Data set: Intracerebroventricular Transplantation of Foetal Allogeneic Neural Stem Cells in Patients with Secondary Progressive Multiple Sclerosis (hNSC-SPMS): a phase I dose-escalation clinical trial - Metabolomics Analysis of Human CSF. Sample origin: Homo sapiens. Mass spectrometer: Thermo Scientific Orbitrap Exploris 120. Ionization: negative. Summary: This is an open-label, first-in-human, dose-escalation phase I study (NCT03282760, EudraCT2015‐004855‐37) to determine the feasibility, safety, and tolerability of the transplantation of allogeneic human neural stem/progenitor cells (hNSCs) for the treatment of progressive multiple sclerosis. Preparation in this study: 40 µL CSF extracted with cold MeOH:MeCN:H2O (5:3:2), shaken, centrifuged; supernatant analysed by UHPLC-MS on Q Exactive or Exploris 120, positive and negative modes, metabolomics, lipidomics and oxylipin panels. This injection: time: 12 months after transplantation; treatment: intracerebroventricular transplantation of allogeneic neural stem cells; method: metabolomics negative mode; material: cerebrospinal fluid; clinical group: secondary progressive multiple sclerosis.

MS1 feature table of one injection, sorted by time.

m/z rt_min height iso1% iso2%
803.1059 3.31 8.4e5 76 48
150.0092 3.31 7.8e5 - -
93.0013 3.31 5.2e5 - -
299.0264 3.31 4.8e5 - -
447.0643 3.31 4.8e5 - -
634.0754 3.31 4.6e5 - -
670.1760 3.31 4.1e5 68 -
277.0514 3.31 3.8e5 - -
316.0573 3.31 3.5e5 - -
735.1440 3.31 3.2e5 - -
473.3851 3.31 3.2e5 - -
119.9470 3.31 3.0e5 - -
173.0251 3.31 2.3e5 - -
247.0439 3.31 2.2e5 - -
701.5943 3.31 2.1e5 - -
365.1641 3.31 2.1e5 - -
317.0550 3.31 1.9e5 - -
94.9251 3.31 1.7e5 - -
534.3542 3.31 1.1e5 - -
669.1750 3.31 5.1e5 - -
639.1280 3.31 5.1e5 47 57
670.1211 3.31 5.0e5 57 -
641.1071 3.31 4.9e5 44 -
750.1642 3.31 4.6e5 - -
579.0702 3.31 4.3e5 - -
798.1459 3.31 4.1e5 42 -
359.0841 3.31 2.3e5 - -
765.1765 3.31 1.7e5 - -
146.9660 3.31 1.6e5 - -
597.0820 3.31 1.2e5 - -
795.1474 3.32 8.2e5 58 55
956.1515 3.32 7.3e5 60 53
136.8631 3.32 3.0e5 - -
419.1514 3.32 2.6e5 - -
112.9880 3.32 2.5e5 - -
652.1596 3.32 2.0e5 - -
599.5442 3.32 1.9e5 - -
581.1403 3.32 6.8e5 52 26
669.1207 3.32 5.2e5 - -
491.0904 3.32 3.0e5 - -
685.1158 3.32 2.8e5 62 -
463.0955 3.32 2.4e5 - -
524.0620 3.32 1.5e5 - -
301.0058 3.33 4.7e5 - -
519.1035 3.33 3.9e5 - -
433.0662 3.33 2.2e5 - -
527.0879 3.33 2.0e5 - -
667.1410 3.33 1.4e5 - -
449.0775 3.34 8.1e5 26 -
523.0622 3.34 2.8e5 - -
539.1285 3.34 2.1e5 - -
635.0732 3.34 2.1e5 - -
660.0955 3.34 1.3e5 - -
672.1192 3.34 8.8e4 - -
633.0752 3.34 9.5e5 - -
632.0789 3.34 6.2e5 - -
367.2618 3.34 5.0e5 - -
135.8948 3.34 3.1e5 - -
658.0975 3.34 2.7e5 - -
366.2686 3.34 2.4e5 - -
880.0864 3.34 1.5e5 - -
132.9002 3.34 1.4e5 - -
118.0160 3.34 1.3e5 - -
137.8918 3.34 7.4e4 - -
136.8917 3.35 8.2e5 - -
595.1024 3.35 7.8e5 37 39
510.3650 3.35 5.4e5 - -
221.1215 3.35 3.8e5 - -
465.3069 3.35 7.8e4 - -
614.3580 3.35 7.1e4 - -
587.3393 3.35 5.9e5 - -
824.1450 3.35 4.0e5 76 53
269.2487 3.35 3.9e5 - -
677.5497 3.35 3.8e5 57 37
589.3357 3.35 2.1e5 48 -
569.3288 3.35 1.3e5 - -
146.0346 3.35 8.2e4 - -
534.4094 3.36 4.7e5 - -
627.5569 3.36 2.6e5 47 -
701.5942 3.36 2.2e5 - -
653.4591 3.36 1.6e5 - -
281.2487 3.36 1.1e5 - -
535.4025 3.36 8.7e4 - -
507.3692 3.36 8.2e4 - -
115.0037 3.36 6.6e4 - -
617.4820 3.36 2.1e5 - -
180.0334 3.36 1.1e5 - -
594.3747 3.36 9.4e4 - -
298.1564 3.36 8.6e4 - -
163.0401 3.36 8.1e4 - -
400.3069 3.36 1.3e6 23 -
611.5256 3.36 1.4e5 - -
831.6936 3.36 1.4e5 - -
733.0652 3.36 8.0e4 - -
283.2642 3.37 1.2e6 23 -
683.5834 3.37 2.7e5 55 -
873.6497 3.37 1.3e5 79 -
561.3651 3.37 1.0e5 - -
173.0455 3.37 6.9e4 - -
613.5414 3.37 3.8e5 47 -
473.3853 3.37 3.2e5 36 -
641.5729 3.37 3.0e5 47 -
533.3519 3.37 2.9e5 42 -
467.2867 3.37 2.3e5 - -
365.1641 3.37 2.1e5 - -
326.1878 3.37 1.7e5 - -
702.5966 3.37 1.4e5 - -
618.4842 3.37 1.3e5 - -
420.2961 3.37 1.2e5 - -
611.3837 3.37 1.1e5 - -
685.1157 3.37 7.9e4 - -
227.2017 3.37 7.3e4 - -
449.2947 3.37 6.4e4 - -
455.2315 3.38 3.9e5 - -
477.2892 3.38 2.7e5 - -
588.3419 3.38 2.5e5 - -
582.1044 3.38 2.4e5 - -
731.0666 3.38 1.2e5 - -
535.4127 3.38 9.1e4 - -
429.2129 3.38 9.0e4 - -
639.5566 3.38 8.7e4 - -
785.6697 3.38 6.7e4 - -
80.9169 3.38 5.3e5 - -
443.2419 3.38 3.6e5 16 44
241.0390 3.38 1.0e5 - -
149.0609 3.38 9.3e4 - -
677.4489 3.38 6.3e4 - -
149.0095 3.39 2.9e5 - -
655.4217 3.39 1.2e5 - -
655.4563 3.39 7.1e4 - -
407.2652 3.39 7.1e4 - -
313.1646 3.39 6.3e4 - -
821.1165 3.39 6.8e5 77 61
857.0929 3.39 6.2e5 79 102
822.1662 3.39 3.5e5 76 50
371.0657 3.39 3.2e5 28 -
512.3617 3.39 2.9e5 - -
224.0317 3.39 1.8e5 - -
884.1124 3.39 1.7e5 67 54
172.9579 3.39 1.2e5 - -
877.1058 3.39 1.0e5 - -
103.0401 3.39 8.6e4 - -
198.9316 3.39 7.8e4 - -
654.4617 3.39 6.6e4 - -
583.1013 3.40 1.8e5 37 -
419.1512 3.40 1.8e5 - -
838.1861 3.40 1.3e5 - -
293.1794 3.40 1.1e5 - -
159.9425 3.40 9.4e4 - -
732.0667 3.40 9.4e4 - -
633.0756 3.40 8.8e4 - -
340.2031 3.40 8.4e4 - -
315.0578 3.40 7.6e4 - -
596.1565 3.40 7.5e4 - -
705.0975 3.40 6.9e4 - -
520.3939 3.40 6.7e4 - -
581.1041 3.40 6.8e5 - -
951.1248 3.40 5.3e5 - -
815.1788 3.40 3.8e5 - -
724.1441 3.40 1.9e5 - -
575.1060 3.40 9.7e4 - -
737.1424 3.40 9.4e4 - -
748.1895 3.40 8.9e4 - -
956.1223 3.40 7.2e4 - -
736.1445 3.40 6.9e4 - -
349.0551 3.40 6.8e4 - -
123.9021 3.41 4.2e5 - -
817.1779 3.41 1.9e5 76 -
735.1443 3.41 8.3e4 - -
141.0169 3.41 8.2e5 - -
730.1788 3.41 2.8e5 - -
87.0088 3.41 1.0e5 - -
612.1335 3.41 9.5e4 - -
567.0885 3.41 6.0e4 - -
901.1813 3.41 1.2e5 - -
750.1647 3.41 6.9e4 - -
954.1232 3.42 2.1e5 55 -
112.0153 3.42 6.3e4 - -
729.1779 3.42 4.4e5 - -
731.1759 3.42 2.0e5 55 21
269.2486 3.43 2.8e5 19 -
952.1255 3.43 4.5e5 - -
654.0642 3.43 6.2e4 - -
136.8632 3.44 2.9e5 - -
816.1787 3.44 2.8e5 - -
953.1236 3.45 4.2e5 - -
837.1861 3.45 3.1e5 - -
93.0206 3.45 1.4e5 - -
611.0966 3.45 9.0e4 - -
861.0740 3.45 4.0e5 81 75
737.1230 3.45 1.1e5 58 69
825.1419 3.45 1.0e5 - -
826.1428 3.45 9.0e4 49 -
612.0976 3.45 6.8e4 - -
160.9375 3.45 1.3e5 - -
113.9890 3.45 8.3e4 - -
804.1607 3.45 6.7e4 - -
579.1247 3.46 3.6e5 45 24
555.0803 3.46 1.3e5 39 72
653.0884 3.46 1.3e5 63 -
871.1107 3.46 1.2e5 89 95
835.1319 3.46 9.2e4 76 69
824.1148 3.46 6.7e4 - -
519.1036 3.46 6.5e5 30 27
857.0927 3.46 2.8e5 66 75
565.1091 3.46 6.8e4 - -
812.1293 3.46 6.1e4 - -
821.1166 3.47 2.0e5 57 51
403.0922 3.47 1.5e5 - -
93.0207 3.47 1.4e5 - -
475.1318 3.47 1.1e5 - -
158.9118 3.47 8.8e4 - -
535.1530 3.47 6.9e4 - -
803.1062 3.47 6.8e5 66 54
707.0945 3.47 6.9e4 - -
929.1327 3.48 8.8e5 81 -
877.1060 3.48 6.9e4 - -
878.1066 3.48 6.7e4 79 -
795.1469 3.48 6.9e5 74 80
822.1667 3.48 2.1e5 58 46
365.2464 3.49 3.4e5 - -
136.8632 3.49 3.2e5 - -
171.8318 3.49 6.1e4 - -
595.1017 3.50 2.5e5 45 29
793.1678 3.50 2.1e5 77 -
524.1117 3.50 1.1e5 50 -
667.1414 3.50 3.0e5 46 32
116.9724 3.50 1.7e5 - -
160.9374 3.50 1.2e5 - -
295.2643 3.50 7.8e4 - -
796.1677 3.50 6.9e4 - -
118.9695 3.50 7.9e4 - -
168.9894 3.50 7.1e4 - -
126.9050 3.51 5.1e5 - -
536.3807 3.51 8.9e4 - -
781.0941 3.51 7.5e4 - -
299.0264 3.51 2.5e5 - -
163.0399 3.51 6.2e4 - -
161.9136 3.52 2.1e5 - -
130.9573 3.52 6.1e4 - -
931.1309 3.52 8.8e5 66 41
795.1667 3.52 1.5e5 - -
94.9251 3.52 1.4e5 - -
160.9374 3.52 1.1e5 - -
119.9470 3.52 1.1e5 - -
143.9914 3.52 6.7e4 - -
956.1514 3.53 2.3e5 96 71
201.9061 3.53 9.4e4 - -
647.1098 3.53 9.3e4 - -
705.0970 3.53 7.5e4 51 -
373.0452 3.54 2.5e5 25 20
225.0076 3.54 8.4e4 - -
824.1454 3.54 3.2e5 61 51
761.1497 3.54 3.0e5 72 46
879.0854 3.54 1.4e5 73 67
283.0315 3.55 1.5e5 - -
171.8319 3.55 6.6e4 - -
78.9189 3.55 4.4e5 - -
803.1601 3.56 3.5e5 70 50
153.8686 3.56 1.1e5 - -
425.0711 3.56 8.5e4 - -
241.0742 3.56 6.1e4 - -
341.1740 3.56 5.6e5 - -
169.8336 3.56 2.0e5 - -
92.9280 3.56 1.8e5 - -
393.2960 3.56 6.8e4 - -
970.2231 3.57 1.3e5 - -
617.4822 3.57 8.5e4 - -
343.1710 3.58 2.3e5 17 -
497.0928 3.58 1.1e6 32 -
969.2249 3.58 1.6e5 - -
670.1210 3.58 1.6e5 - -
579.0704 3.58 1.3e5 34 40
822.1659 3.58 7.5e4 - -
857.0927 3.59 6.7e5 76 82
126.9050 3.59 4.3e5 - -
795.1467 3.59 3.1e5 75 90
821.1165 3.59 2.4e5 67 58
92.0216 3.59 1.1e5 - -
171.8317 3.59 8.8e4 - -
759.1702 3.59 8.8e4 68 61
884.1117 3.59 8.2e4 - -
731.0665 3.59 7.4e4 - -
855.1132 3.59 6.3e4 - -
735.1441 3.59 3.2e5 59 60
371.0658 3.59 2.7e5 - -
968.2237 3.59 2.2e5 - -
971.2238 3.59 7.5e4 - -
149.0096 3.60 6.0e5 - -
126.9050 3.60 4.3e5 - -
871.1089 3.60 1.0e5 - -
112.9881 3.61 7.1e5 - -
158.8710 3.61 2.6e5 - -
217.8539 3.61 2.5e5 - -
118.9183 3.61 2.4e5 - -
174.8871 3.61 1.5e5 - -
167.8367 3.62 2.4e5 - -
94.9808 3.62 1.3e5 - -
171.8321 3.62 8.8e4 - -
218.8521 3.62 7.0e4 - -
748.1481 3.63 7.5e5 58 51
125.9003 3.63 5.8e5 - -
803.0868 3.63 5.0e5 73 60
125.8991 3.63 4.0e5 - -
668.1414 3.63 2.4e5 54 18
138.8602 3.63 8.9e4 - -
221.8005 3.63 8.6e4 - -
342.1777 3.63 8.0e4 - -
216.8538 3.63 1.1e6 - -
136.8633 3.63 3.7e5 - -
127.8974 3.63 2.1e5 - -
256.8463 3.63 1.9e5 - -
160.8679 3.63 1.2e5 - -
134.8649 3.64 7.6e5 - -
685.1518 3.64 6.1e5 61 43
505.0512 3.64 3.6e5 39 28
214.8593 3.64 1.3e5 - -
163.0616 3.64 6.6e4 - -
655.1225 3.64 6.5e4 - -
126.9050 3.64 5.2e5 - -
114.9362 3.64 4.4e5 - -
667.1411 3.64 2.7e5 - -
295.2642 3.64 1.9e5 - -
501.0865 3.64 9.8e4 - -
523.0622 3.64 9.0e4 - -
449.3404 3.64 7.6e4 - -
141.0169 3.64 1.2e6 - -
806.1348 3.64 5.6e5 75 51
391.3149 3.64 4.2e5 10 -
861.0743 3.64 2.7e5 87 63
951.2342 3.64 2.2e5 68 -
366.2225 3.64 1.7e5 - -
873.1069 3.64 1.2e5 - -
223.7983 3.64 9.0e4 - -
171.1027 3.64 8.2e4 - -
179.0350 3.64 7.6e4 - -
431.0327 3.64 7.6e4 - -
966.2508 3.64 7.5e4 - -
351.2028 3.65 1.6e5 - -
253.2172 3.65 1.3e5 - -
835.1323 3.65 1.2e5 - -
281.2487 3.65 1.1e5 - -
836.1322 3.65 1.1e5 - -
306.2011 3.65 1.1e5 - -
535.4026 3.65 8.9e4 - -
366.2497 3.65 7.9e4 - -
171.1391 3.65 7.9e4 - -
377.2904 3.65 7.2e4 - -
581.1404 3.65 7.0e4 - -
954.2324 3.65 6.7e4 - -
392.3094 3.65 1.9e5 - -
241.2173 3.65 1.3e5 - -
520.3935 3.65 1.0e5 - -
241.0744 3.65 9.7e4 - -
902.5224 3.65 7.3e4 - -
589.3363 3.65 6.9e4 - -
872.1096 3.65 6.8e4 - -
672.1185 3.66 5.4e5 - -
731.0665 3.66 2.9e5 64 57
160.9374 3.66 2.8e5 - -
128.0354 3.66 6.3e4 - -
804.1063 3.66 3.3e5 65 43
803.1056 3.66 3.2e5 - -
129.0557 3.66 1.4e5 - -
845.6105 3.66 1.1e5 - -
445.2390 3.66 8.2e4 - -
297.1197 3.66 8.1e4 - -
955.1215 3.66 7.6e4 - -
142.0202 3.66 7.3e4 - -
655.0856 3.66 7.3e4 - -
307.1943 3.66 6.9e4 - -
824.1456 3.67 8.3e5 73 56
821.1169 3.67 4.5e5 62 58
857.0928 3.67 4.2e5 51 76
732.1173 3.67 2.8e5 - -
103.0401 3.67 1.3e5 - -
227.2017 3.67 1.2e5 - -
374.0447 3.67 9.2e4 - -
879.0855 3.67 9.3e5 67 72
99.9257 3.67 4.0e5 - -
733.1175 3.67 3.3e5 - -
595.1190 3.67 1.2e5 - -
761.1496 3.68 5.8e5 69 31
731.1216 3.68 2.3e5 - -
753.1029 3.68 2.2e5 48 -
534.3543 3.68 1.7e5 - -
599.0605 3.68 1.5e5 - -
92.0216 3.68 6.6e5 - -
168.0411 3.68 4.6e5 - -
135.8948 3.68 4.1e5 - -
581.0497 3.68 2.5e5 - -
285.0653 3.68 1.9e5 - -
500.0896 3.68 1.9e5 - -
365.0883 3.68 1.5e5 - -
447.0816 3.68 9.8e4 - -
99.9257 3.68 4.4e5 - -
419.1514 3.68 4.1e5 - -
653.0884 3.68 2.0e5 - -
82.9541 3.68 1.5e5 - -
275.0543 3.69 1.3e6 - -
